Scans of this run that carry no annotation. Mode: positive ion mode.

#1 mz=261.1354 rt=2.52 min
66.014 (70)
97.070 (57)
144.178 (42)
152.949 (45)
155.991 (41)
158.956 (100)
162.037 (85)
162.966 (42)
164.958 (57)
174.878 (43)
176.956 (64)
179.964 (63)
180.943 (44)
181.952 (44)
184.030 (53)
185.108 (45)
199.143 (62)
199.987 (55)
200.919 (48)
200.970 (48)
206.910 (49)
217.973 (50)
219.930 (87)
221.973 (48)
230.015 (42)
244.932 (58)
244.975 (67)
259.112 (90)
259.162 (42)

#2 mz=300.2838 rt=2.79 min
111.043 (43)
117.088 (44)
140.143 (98)
151.147 (50)
164.101 (42)
171.127 (45)
177.117 (48)
193.054 (43)
208.905 (41)
211.057 (47)
218.012 (44)
220.932 (51)
222.003 (58)
223.099 (45)
225.020 (41)
236.181 (45)
239.233 (42)
247.130 (50)
251.037 (47)
257.166 (42)
257.242 (71)
261.069 (45)
263.151 (54)
263.728 (42)
264.236 (49)
268.087 (42)
272.288 (44)
283.174 (100)
284.118 (44)
297.002 (42)
297.232 (40)
298.319 (50)

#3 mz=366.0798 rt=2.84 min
153.972 (58)
166.098 (58)
172.107 (69)
189.087 (59)
189.125 (69)
211.065 (58)
213.044 (57)
223.098 (73)
234.053 (64)
242.864 (64)
247.073 (64)
253.126 (57)
254.133 (57)
256.946 (68)
265.078 (58)
272.080 (57)
272.143 (62)
275.073 (65)
276.120 (55)
281.066 (69)
288.168 (64)
289.076 (100)
300.280 (81)
305.072 (69)
306.102 (64)
308.838 (59)
308.971 (59)
316.697 (84)
323.205 (59)
327.052 (58)
330.945 (58)
335.091 (72)
346.044 (64)
349.194 (72)
355.204 (73)
364.184 (58)

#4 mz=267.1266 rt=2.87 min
90.064 (20)
94.088 (20)
121.101 (25)
122.036 (20)
129.067 (24)
135.121 (24)
137.011 (25)
137.130 (21)
141.132 (19)
152.037 (24)
154.941 (23)
157.099 (19)
165.086 (22)
169.112 (20)
185.068 (20)
186.979 (19)
191.106 (36)
195.094 (21)
199.067 (22)
209.077 (24)
219.094 (19)
221.191 (19)
224.999 (20)
226.027 (25)
227.032 (28)
231.097 (25)
240.031 (22)
248.050 (26)
249.106 (26)
250.116 (24)
250.151 (20)
251.008 (20)
251.122 (22)
251.210 (24)
258.105 (23)
265.102 (100)

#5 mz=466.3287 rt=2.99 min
199.146 (5)
209.130 (9)
210.135 (4)
211.145 (4)
227.142 (8)
337.250 (24)
338.254 (7)
412.284 (100)
413.286 (35)
414.291 (6)
430.295 (78)
431.295 (20)
432.296 (4)
448.304 (12)
449.307 (5)

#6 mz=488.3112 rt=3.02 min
142.077 (39)
182.105 (39)
208.221 (42)
211.108 (38)
276.944 (54)
332.128 (36)
337.250 (37)
340.141 (35)
343.719 (41)
362.143 (37)
411.038 (36)
412.290 (100)
413.262 (38)
414.262 (55)
416.268 (35)
419.237 (41)
429.879 (54)
430.312 (42)
432.913 (38)
433.265 (41)
452.256 (35)
452.286 (45)
454.278 (37)
467.286 (35)
470.285 (53)
471.283 (35)
472.294 (39)
472.372 (37)
484.890 (42)
486.266 (41)

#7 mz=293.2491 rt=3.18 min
105.071 (6)
107.081 (7)
121.066 (5)
124.087 (6)
127.049 (6)
133.102 (6)
143.088 (6)
157.087 (6)
158.124 (6)
160.131 (5)
175.110 (6)
181.115 (7)
191.106 (5)
214.118 (100)
215.123 (29)
218.161 (6)
219.171 (8)
221.147 (6)
223.170 (9)
229.053 (5)
230.864 (5)
232.128 (5)
237.044 (6)
237.133 (8)
243.094 (7)
245.193 (6)
249.148 (7)
256.184 (7)
273.182 (6)
273.211 (8)
275.204 (7)
291.132 (6)
291.194 (16)

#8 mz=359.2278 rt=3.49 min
108.079 (38)
115.072 (39)
121.964 (38)
144.085 (38)
149.024 (45)
150.107 (54)
152.956 (54)
161.063 (35)
162.994 (41)
171.101 (41)
183.995 (35)
201.061 (45)
208.755 (46)
209.132 (41)
212.136 (35)
215.983 (50)
226.105 (39)
226.953 (36)
232.928 (41)
239.040 (42)
239.936 (37)
252.183 (51)
261.001 (44)
261.751 (42)
275.195 (57)
288.138 (35)
288.927 (64)
292.202 (100)
301.219 (47)
318.986 (41)
321.861 (46)
339.188 (41)
341.240 (39)
343.247 (35)
344.099 (38)
357.206 (97)

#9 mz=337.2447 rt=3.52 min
71.063 (9)
125.098 (9)
127.072 (36)
129.996 (11)
137.095 (9)
143.084 (11)
147.043 (10)
153.092 (9)
157.102 (22)
159.076 (10)
171.122 (11)
173.133 (20)
180.094 (16)
185.045 (9)
191.141 (18)
197.136 (19)
207.048 (10)
209.128 (16)
211.149 (11)
213.173 (9)
215.142 (100)
216.145 (15)
225.047 (9)
225.168 (12)
244.129 (10)
245.122 (10)
247.170 (10)
262.025 (9)
283.046 (10)
283.203 (27)
284.202 (12)
301.213 (67)
302.220 (17)
319.230 (10)
320.219 (19)
335.212 (12)

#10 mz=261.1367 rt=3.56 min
63.021 (46)
95.079 (42)
129.982 (38)
139.027 (62)
141.064 (38)
147.118 (53)
157.057 (60)
157.094 (53)
159.111 (44)
162.970 (51)
173.927 (42)
175.962 (55)
176.977 (44)
178.093 (47)
182.126 (53)
184.028 (41)
185.125 (42)
186.142 (60)
187.113 (42)
193.876 (42)
203.867 (57)
208.994 (41)
215.077 (46)
215.156 (44)
219.074 (51)
219.938 (41)
220.987 (52)
222.914 (42)
222.938 (45)
239.052 (43)
245.146 (42)
250.073 (49)
258.275 (44)
259.076 (100)
259.121 (46)
259.158 (78)

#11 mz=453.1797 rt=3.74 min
124.127 (73)
170.061 (74)
247.008 (61)
280.164 (74)
317.052 (58)
323.226 (64)
324.226 (55)
343.104 (55)
346.144 (70)
353.160 (61)
382.838 (62)
389.169 (61)
392.817 (61)
408.207 (53)
451.093 (100)
451.214 (56)

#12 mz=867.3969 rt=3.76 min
437.191 (6)
453.166 (100)
454.168 (31)
455.168 (14)

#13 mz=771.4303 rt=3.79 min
158.958 (5)
165.122 (5)
203.804 (6)
229.167 (6)
262.917 (5)
321.179 (5)
354.866 (6)
355.185 (5)
356.187 (5)
437.188 (100)
438.195 (39)
440.198 (11)
488.886 (4)
612.182 (5)
661.955 (5)

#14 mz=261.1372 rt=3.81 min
102.945 (55)
121.099 (43)
132.937 (55)
135.078 (57)
137.090 (65)
164.113 (43)
175.060 (43)
175.956 (49)
176.067 (67)
178.080 (61)
197.084 (58)
199.014 (52)
201.857 (49)
203.103 (52)
205.116 (52)
206.115 (67)
217.160 (55)
219.091 (93)
219.134 (100)
235.157 (46)
242.124 (44)
243.128 (46)
243.165 (44)
244.051 (89)
254.029 (57)
258.278 (61)
259.087 (50)
259.155 (50)
259.222 (45)
259.280 (49)

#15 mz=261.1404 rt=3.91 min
107.081 (23)
121.106 (21)
127.975 (27)
135.082 (32)
135.117 (25)
162.973 (47)
166.041 (27)
168.053 (24)
168.960 (22)
179.968 (31)
180.976 (30)
181.091 (35)
185.971 (33)
187.966 (39)
189.078 (37)
202.035 (25)
202.078 (25)
203.024 (26)
205.005 (32)
205.083 (100)
221.988 (28)
222.012 (28)
222.184 (29)
235.184 (24)
237.029 (21)
243.075 (30)
253.072 (22)
255.070 (22)
259.154 (23)
259.291 (39)

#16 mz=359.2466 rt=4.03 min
95.083 (50)
133.061 (61)
171.114 (66)
177.114 (38)
181.090 (62)
187.113 (40)
191.142 (38)
193.114 (38)
195.178 (45)
201.121 (37)
207.099 (40)
213.161 (41)
225.059 (51)
226.132 (39)
231.085 (36)
254.883 (37)
269.049 (37)
278.202 (37)
279.105 (43)
281.183 (70)
283.122 (38)
288.914 (52)
296.193 (43)
299.199 (70)
301.205 (42)
315.137 (41)
317.114 (45)
319.214 (37)
320.891 (38)
322.136 (35)
325.090 (35)
340.153 (38)
341.211 (63)
341.240 (40)
357.142 (38)
357.214 (100)

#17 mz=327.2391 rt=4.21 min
63.925 (10)
103.057 (8)
107.049 (8)
117.073 (10)
123.118 (7)
141.083 (8)
145.099 (9)
158.116 (7)
169.108 (8)
171.114 (13)
172.128 (10)
173.057 (7)
173.131 (15)
186.058 (7)
187.111 (7)
187.151 (7)
195.217 (8)
199.143 (10)
209.134 (15)
210.124 (7)
211.152 (7)
215.112 (9)
221.076 (9)
225.161 (8)
227.190 (8)
229.051 (9)
237.146 (7)
247.133 (7)
252.993 (7)
265.162 (10)
267.211 (100)
268.215 (17)
285.273 (28)
286.284 (9)
289.078 (7)
321.226 (8)

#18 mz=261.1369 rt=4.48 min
115.014 (66)
115.942 (51)
128.069 (49)
134.959 (44)
136.123 (51)
159.119 (41)
160.115 (55)
162.971 (51)
173.131 (52)
179.964 (100)
181.056 (45)
185.134 (45)
187.053 (44)
187.999 (40)
194.012 (40)
200.979 (58)
209.063 (57)
216.138 (42)
218.988 (51)
219.045 (42)
219.130 (40)
221.120 (94)
223.893 (59)
224.880 (51)
233.080 (43)
258.281 (42)
259.073 (32)
259.165 (41)
259.280 (40)

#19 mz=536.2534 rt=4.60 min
135.115 (49)
140.918 (56)
203.109 (72)
265.207 (51)
266.197 (49)
268.967 (71)
305.169 (54)
325.208 (86)
332.931 (50)
422.864 (55)
435.913 (46)
449.784 (46)
460.838 (45)
461.257 (100)
462.832 (53)
467.928 (47)
473.962 (58)
484.501 (50)
491.042 (51)
500.414 (63)
518.368 (56)
534.100 (45)

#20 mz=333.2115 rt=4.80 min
131.007 (4)
132.009 (5)
135.038 (4)
151.073 (5)
152.076 (4)
153.020 (5)
153.042 (5)
165.094 (6)
166.090 (4)
168.094 (4)
173.054 (6)
173.090 (4)
186.920 (4)
188.076 (9)
197.123 (8)
205.118 (5)
206.081 (5)
207.098 (8)
217.085 (10)
217.108 (5)
242.964 (5)
245.117 (5)
246.157 (100)
247.159 (18)
248.175 (5)
262.914 (5)
263.166 (14)
264.168 (5)
274.891 (5)
278.150 (12)
285.041 (4)
291.166 (5)
299.866 (4)
328.223 (4)
331.185 (7)
331.295 (5)

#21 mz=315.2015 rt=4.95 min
123.100 (42)
125.038 (46)
133.100 (100)
135.115 (42)
136.120 (53)
140.993 (51)
149.128 (48)
149.812 (43)
173.093 (48)
189.084 (54)
205.193 (42)
207.131 (42)
211.152 (62)
211.204 (43)
212.014 (48)
220.141 (44)
224.003 (45)
229.074 (52)
239.138 (47)
247.076 (60)
247.129 (43)
253.132 (46)
255.042 (46)
256.060 (56)
260.168 (73)
263.174 (48)
274.024 (55)
277.213 (46)
281.196 (62)
281.227 (47)
295.053 (64)
299.203 (54)
307.154 (53)
313.141 (48)
313.172 (80)
313.210 (99)

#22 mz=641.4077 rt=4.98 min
131.003 (5)
131.044 (6)
133.064 (7)
206.125 (19)
207.097 (29)
211.064 (6)
213.082 (5)
229.078 (9)
233.068 (5)
235.132 (9)
246.113 (5)
246.160 (5)
247.127 (8)
264.805 (5)
277.100 (9)
287.161 (22)
309.140 (5)
313.105 (5)
315.191 (26)
316.198 (5)
317.204 (5)
331.158 (14)
331.183 (15)
332.150 (5)
333.203 (100)
334.206 (29)
335.220 (10)
349.174 (9)
350.178 (10)
353.179 (5)
355.180 (15)
367.177 (7)
372.169 (5)
406.977 (6)
413.252 (5)
571.307 (5)

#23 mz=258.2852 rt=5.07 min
55.009 (58)
93.071 (49)
120.085 (43)
123.081 (39)
133.004 (47)
134.101 (43)
143.085 (50)
147.120 (63)
153.064 (49)
157.097 (40)
162.978 (46)
179.963 (97)
180.072 (66)
182.933 (52)
184.031 (46)
189.162 (50)
199.155 (65)
201.207 (42)
205.077 (55)
207.174 (57)
208.175 (43)
213.170 (45)
216.926 (44)
217.065 (75)
218.894 (46)
219.201 (45)
223.146 (46)
233.029 (42)
236.992 (39)
239.157 (57)
240.148 (52)
256.082 (59)
256.262 (100)
256.304 (45)

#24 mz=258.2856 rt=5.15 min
101.060 (53)
105.083 (50)
109.097 (43)
124.116 (46)
130.948 (56)
131.078 (49)
131.112 (50)
147.118 (51)
148.902 (50)
153.158 (59)
159.141 (54)
167.110 (53)
186.999 (46)
189.161 (55)
193.048 (79)
207.177 (57)
208.169 (46)
209.155 (55)
213.007 (45)
215.927 (45)
216.937 (46)
219.212 (64)
221.081 (44)
224.885 (51)
225.274 (80)
229.138 (55)
240.272 (44)
242.099 (45)
245.078 (49)
249.981 (49)
253.072 (60)
256.060 (63)
256.154 (57)
256.261 (100)
256.299 (44)

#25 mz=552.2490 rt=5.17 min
131.083 (27)
166.062 (31)
172.053 (33)
194.936 (29)
212.073 (28)
214.952 (36)
240.066 (39)
241.069 (31)
242.072 (30)
274.072 (39)
302.096 (34)
303.108 (26)
330.097 (27)
335.023 (39)
337.064 (33)
356.996 (30)
378.067 (100)
379.075 (37)
380.105 (35)
381.014 (26)
424.856 (33)
428.091 (34)
434.182 (27)
448.102 (28)
452.113 (27)
491.752 (29)
504.199 (27)
507.124 (28)
510.068 (31)
511.116 (27)
511.179 (33)
527.982 (33)
534.225 (48)
536.240 (44)
548.329 (28)
550.196 (81)

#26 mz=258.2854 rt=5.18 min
95.083 (77)
107.969 (68)
133.102 (89)
135.117 (84)
159.059 (93)
173.093 (64)
179.967 (91)
185.093 (68)
190.167 (95)
193.123 (77)
195.078 (79)
197.098 (63)
197.974 (100)
198.910 (73)
200.001 (82)
203.986 (79)
207.174 (66)
208.077 (89)
209.046 (98)
211.140 (66)
223.063 (86)
232.118 (82)
234.986 (71)
235.060 (64)
236.879 (64)
238.911 (63)
239.151 (77)
256.267 (91)

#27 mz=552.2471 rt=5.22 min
134.059 (24)
141.095 (21)
158.961 (20)
162.052 (19)
163.062 (18)
165.043 (21)
180.019 (19)
191.148 (21)
216.059 (19)
242.072 (34)
243.086 (19)
243.940 (19)
258.077 (28)
266.023 (19)
266.054 (21)
275.162 (18)
279.045 (23)
282.058 (18)
294.975 (20)
298.943 (24)
302.100 (39)
317.098 (18)
324.063 (21)
333.145 (18)
337.064 (28)
369.953 (21)
378.072 (46)
413.257 (18)
417.134 (19)
422.087 (18)
427.786 (18)
436.108 (18)
467.274 (20)
534.220 (46)
534.231 (56)
550.201 (100)

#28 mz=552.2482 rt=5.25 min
129.053 (22)
163.057 (18)
174.033 (18)
198.215 (22)
213.079 (20)
215.052 (25)
215.092 (24)
216.071 (20)
226.950 (18)
247.042 (19)
250.230 (20)
259.069 (19)
278.045 (18)
280.037 (19)
282.057 (26)
301.097 (38)
302.102 (32)
337.066 (57)
337.106 (24)
338.079 (27)
366.070 (33)
369.056 (31)
370.164 (23)
380.059 (28)
418.094 (19)
444.247 (20)
468.169 (19)
478.988 (24)
502.194 (25)
504.205 (43)
513.125 (19)
528.517 (21)
534.217 (45)
535.231 (19)
536.220 (24)
550.192 (100)

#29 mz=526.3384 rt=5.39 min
95.083 (100)
109.099 (46)
132.076 (47)
138.054 (63)
166.050 (79)
183.108 (45)
190.081 (68)
225.223 (58)
242.282 (56)
260.172 (49)
301.187 (47)
308.128 (42)
311.175 (46)
316.134 (53)
317.239 (49)
323.005 (63)
337.186 (45)
338.078 (54)
349.183 (58)
352.243 (45)
356.222 (49)
383.149 (45)
395.108 (72)
407.303 (50)
445.140 (50)
446.069 (46)
451.287 (96)
452.294 (44)
464.211 (36)
468.337 (56)
480.217 (46)
481.330 (53)
501.095 (76)
523.362 (44)
524.353 (62)

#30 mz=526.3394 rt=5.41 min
147.113 (73)
164.124 (46)
168.045 (48)
189.128 (50)
190.087 (52)
207.111 (61)
207.174 (50)
211.102 (100)
218.123 (67)
218.150 (51)
225.217 (46)
235.203 (44)
253.211 (48)
257.214 (87)
272.231 (57)
272.300 (43)
301.174 (56)
325.219 (78)
338.197 (45)
356.202 (46)
362.165 (60)
383.165 (44)
395.270 (43)
396.283 (43)
402.321 (45)
419.017 (46)
423.288 (40)
451.258 (48)
451.297 (80)
452.273 (45)
452.311 (43)
457.235 (46)
483.590 (48)
485.000 (44)
505.175 (62)

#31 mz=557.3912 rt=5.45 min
129.993 (8)
171.862 (7)
233.065 (8)
285.217 (6)
288.827 (13)
288.932 (8)
291.189 (9)
299.208 (10)
301.175 (100)
301.236 (9)
302.176 (6)
303.145 (8)
303.174 (16)
317.179 (7)
325.215 (7)
327.149 (6)
341.229 (7)
351.896 (7)
397.219 (7)
429.735 (6)
430.779 (9)
432.222 (9)
486.716 (8)
493.094 (7)
498.119 (7)
517.267 (9)
518.073 (7)
532.069 (7)
536.220 (5)
537.373 (8)
554.229 (11)
554.361 (6)
555.234 (5)
555.368 (5)

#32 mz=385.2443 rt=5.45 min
135.119 (7)
172.855 (7)
173.132 (6)
174.158 (6)
175.145 (7)
187.146 (6)
218.126 (7)
224.149 (8)
253.195 (7)
267.136 (5)
279.214 (5)
285.227 (5)
295.160 (10)
297.165 (11)
301.181 (6)
325.213 (100)
326.215 (30)
327.211 (4)
335.150 (5)
336.141 (7)
338.104 (7)
345.182 (5)
345.685 (5)
366.237 (6)

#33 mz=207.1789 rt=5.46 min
50.948 (11)
80.921 (10)
91.053 (12)
91.075 (10)
91.877 (12)
95.084 (22)
105.071 (14)
107.082 (11)
109.100 (17)
111.085 (11)
111.978 (10)
115.040 (12)
117.042 (10)
119.083 (14)
120.092 (10)
121.100 (17)
123.109 (10)
133.101 (31)
135.110 (10)
137.123 (10)
147.113 (23)
149.133 (22)
150.134 (10)
151.111 (13)
161.131 (22)
162.128 (10)
163.145 (33)
165.068 (10)
165.975 (14)
169.211 (12)
171.090 (11)
183.031 (10)
189.161 (100)
190.168 (19)
198.049 (10)
205.028 (10)

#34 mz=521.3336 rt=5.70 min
116.965 (16)
131.053 (16)
145.068 (21)
180.059 (16)
189.048 (18)
219.174 (19)
237.117 (17)
237.141 (30)
246.110 (18)
254.051 (19)
270.000 (17)
277.212 (28)
280.086 (16)
287.081 (16)
289.070 (16)
305.840 (19)
312.166 (20)
316.195 (19)
336.211 (45)
337.220 (29)
349.834 (21)
351.181 (20)
353.256 (18)
355.977 (17)
362.229 (21)
369.995 (23)
388.874 (22)
401.905 (16)
411.187 (18)
418.256 (21)
450.278 (100)
451.286 (26)
459.873 (19)
463.071 (19)
489.503 (21)
519.293 (40)

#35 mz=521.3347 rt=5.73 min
139.003 (10)
143.085 (12)
165.050 (10)
180.096 (18)
208.094 (11)
221.111 (15)
226.944 (14)
229.073 (15)
237.142 (19)
238.149 (12)
277.226 (11)
284.175 (13)
290.211 (11)
295.016 (10)
325.180 (10)
333.184 (13)
336.212 (86)
337.211 (28)
349.135 (11)
357.662 (14)
363.193 (11)
366.897 (11)
390.827 (13)
391.201 (14)
424.462 (16)
439.337 (14)
443.249 (12)
450.283 (100)
451.282 (21)
460.198 (10)
466.104 (11)
470.554 (11)
475.323 (13)
481.291 (10)
486.773 (10)
505.292 (11)

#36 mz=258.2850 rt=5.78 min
96.087 (17)
97.988 (17)
100.032 (18)
105.091 (18)
121.101 (19)
122.100 (22)
122.161 (17)
127.071 (19)
128.843 (26)
161.134 (18)
163.108 (20)
174.021 (24)
175.057 (23)
177.019 (26)
182.086 (19)
183.949 (19)
187.146 (18)
198.947 (19)
201.919 (19)
208.180 (21)
211.071 (20)
215.062 (22)
215.083 (20)
221.194 (27)
221.976 (21)
223.061 (19)
229.074 (19)
233.044 (17)
238.142 (21)
241.184 (18)
256.258 (49)
256.298 (100)

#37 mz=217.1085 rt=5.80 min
99.025 (63)
108.047 (79)
123.112 (60)
124.036 (88)
125.038 (55)
126.050 (73)
127.044 (90)
134.043 (69)
137.058 (84)
141.069 (73)
142.082 (52)
142.830 (57)
153.126 (66)
154.103 (100)
176.097 (79)
178.939 (58)
183.011 (67)
185.095 (79)
185.155 (73)
189.089 (78)
193.048 (73)
193.901 (55)
194.103 (54)
196.004 (52)
198.077 (52)
199.092 (69)
201.131 (67)
201.995 (66)
211.065 (96)
212.061 (60)
213.082 (70)
213.100 (78)
215.037 (81)
215.088 (58)
215.179 (66)

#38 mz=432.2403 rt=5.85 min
140.002 (26)
158.963 (34)
226.952 (100)
231.951 (25)
233.092 (28)
243.206 (26)
294.941 (24)
300.918 (32)
302.824 (24)
319.196 (32)
327.214 (26)
335.162 (25)
345.104 (23)
345.918 (24)
347.074 (28)
351.154 (36)
357.225 (25)
365.130 (30)
365.922 (28)
368.118 (23)
375.652 (23)
390.233 (29)
394.033 (25)
400.439 (24)
425.114 (25)
429.144 (30)
429.315 (36)
430.202 (23)
430.250 (36)

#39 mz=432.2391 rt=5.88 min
134.999 (58)
160.974 (70)
163.143 (52)
163.166 (47)
190.952 (56)
226.949 (100)
239.073 (48)
250.907 (46)
254.911 (46)
277.832 (51)
284.943 (61)
288.914 (52)
292.103 (53)
300.083 (58)
306.077 (80)
335.222 (53)
336.086 (62)
337.138 (53)
340.909 (56)
341.129 (47)
346.284 (56)
353.218 (48)
358.199 (46)
362.931 (53)
365.103 (48)
365.232 (63)
371.202 (59)
396.251 (52)
407.201 (49)
416.235 (48)
417.401 (46)
421.919 (48)
422.982 (54)
429.295 (52)
429.323 (63)
430.322 (91)

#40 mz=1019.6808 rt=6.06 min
158.963 (8)
173.088 (12)
379.178 (7)
451.279 (7)
514.767 (8)
519.211 (7)
521.317 (100)
521.390 (9)
522.313 (29)
523.324 (6)
534.224 (8)
631.063 (8)
722.078 (7)
836.453 (7)
862.258 (11)
892.298 (7)
910.481 (7)
912.337 (8)
935.403 (8)
940.536 (7)
945.303 (8)
964.732 (7)
977.394 (4)

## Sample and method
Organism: Cyanobacteria
Acquired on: maXis
Preparation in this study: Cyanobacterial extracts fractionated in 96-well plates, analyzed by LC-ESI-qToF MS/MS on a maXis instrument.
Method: LC-ESI-qToF MS/MS, maXis
Title: Cyanobacteria
Repository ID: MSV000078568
